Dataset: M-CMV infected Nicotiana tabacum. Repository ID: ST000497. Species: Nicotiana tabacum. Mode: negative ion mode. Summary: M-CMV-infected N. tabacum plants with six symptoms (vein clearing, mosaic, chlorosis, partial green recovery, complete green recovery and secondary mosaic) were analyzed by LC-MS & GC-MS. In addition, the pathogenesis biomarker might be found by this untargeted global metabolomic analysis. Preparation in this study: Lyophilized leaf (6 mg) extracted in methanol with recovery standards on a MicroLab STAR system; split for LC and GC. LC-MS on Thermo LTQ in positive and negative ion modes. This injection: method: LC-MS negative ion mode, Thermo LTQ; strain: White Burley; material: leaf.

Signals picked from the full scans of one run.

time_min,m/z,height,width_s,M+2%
4.17,465.5,9.2e2,3,-
4.17,402.4,9.1e2,5,-
4.17,828.5,9.1e2,7,-
4.17,595.6,8.5e2,3,-
4.17,685.5,7.8e2,11,-
4.17,665.0,7.4e2,8,-
4.17,690.4,7.2e2,3,-
4.18,654.5,5.7e3,3,-
4.18,341.1,4.0e3,2,-
4.18,677.2,3.5e3,3,-
4.18,363.1,3.0e3,3,-
4.18,699.5,2.4e3,1,-
4.18,389.1,2.0e3,3,-
4.18,364.3,1.7e3,2,-
4.18,365.3,1.6e3,3,-
4.18,340.5,1.3e3,3,-
4.18,194.1,1.2e3,3,-
4.18,390.1,1.2e3,4,-
4.18,694.8,9.7e2,5,-
4.18,598.4,9.0e2,11,-
4.18,891.3,8.7e2,4,-
4.18,663.4,8.7e2,3,-
4.18,693.5,8.5e2,4,-
4.18,445.4,8.4e2,3,-
4.18,290.7,7.7e2,3,-
4.18,343.1,7.5e2,15,-
4.18,964.7,7.4e2,3,-
4.19,839.9,1.1e3,3,-
4.19,541.4,1.1e3,2,-
4.19,426.2,1.0e3,2,-
4.19,424.9,8.7e2,7,-
4.19,154.2,4.9e3,3,-
4.19,489.3,2.2e3,2,-
4.19,846.2,2.1e3,15,-
4.19,533.0,1.3e3,5,-
4.19,314.6,1.3e3,1,-
4.19,298.3,1.1e3,3,-
4.19,455.3,9.9e2,4,-
4.19,410.4,9.6e2,4,-
4.19,492.9,9.3e2,6,-
4.19,453.4,8.6e2,10,-
4.19,235.0,8.3e2,3,-
4.19,538.5,7.7e2,7,-
4.19,248.3,7.3e2,3,-
4.20,801.2,1.3e3,3,-
4.20,295.2,1.1e3,11,-
4.20,358.3,7.3e2,4,-
4.21,803.4,4.1e3,5,-
4.21,323.2,2.6e3,3,-
4.21,250.2,1.7e3,5,-
4.21,822.5,1.6e3,2,-
4.21,412.2,1.4e3,4,-
4.21,331.4,8.5e2,6,-
4.21,724.1,7.6e2,6,-
4.21,309.1,7.6e2,8,-
4.21,824.4,7.4e2,4,-
4.21,554.9,7.1e2,4,-
4.22,275.1,3.0e3,3,-
4.22,943.9,1.0e3,3,-
4.22,421.2,8.3e2,4,-
4.22,433.3,8.1e2,2,-
4.22,649.9,7.8e2,2,-
4.22,304.4,7.7e2,4,-
4.22,220.3,7.6e2,3,-
4.22,272.6,1.5e3,7,-
4.22,620.5,8.2e2,8,-
4.22,428.5,7.6e2,2,-
4.22,469.2,7.5e2,8,-
4.22,316.9,7.3e2,4,-
4.22,843.3,7.2e2,4,-
4.23,577.2,1.4e3,8,-
4.23,266.4,1.2e3,5,-
4.23,427.3,1.0e3,9,-
4.23,260.6,8.6e2,7,-
4.23,386.6,8.4e2,3,-
4.23,515.4,8.0e2,4,-
4.24,448.7,1.2e3,4,-
4.24,833.5,1.1e3,2,-
4.25,321.1,5.4e3,2,-
4.25,376.3,1.5e3,3,-
4.25,300.7,1.0e3,3,-
4.25,561.3,8.1e2,8,-
4.25,719.4,7.6e2,4,-
4.25,483.3,7.3e2,4,-
4.25,416.6,7.2e2,7,-
4.26,333.3,4.9e3,2,-
4.26,819.5,2.5e3,2,-
4.26,334.4,2.0e3,3,-
4.26,831.5,1.3e3,4,-
4.26,435.3,1.1e3,4,-
4.26,434.4,1.0e3,5,-
4.26,430.4,8.3e2,2,-
4.26,429.1,7.5e2,5,-
4.26,425.0,1.3e3,2,-
4.26,706.7,7.9e2,2,-
4.27,341.1,3.8e3,3,-
4.27,222.9,2.1e3,8,-
4.27,236.2,1.3e3,3,-
4.27,317.7,1.2e3,2,-
4.27,319.7,1.1e3,8,-
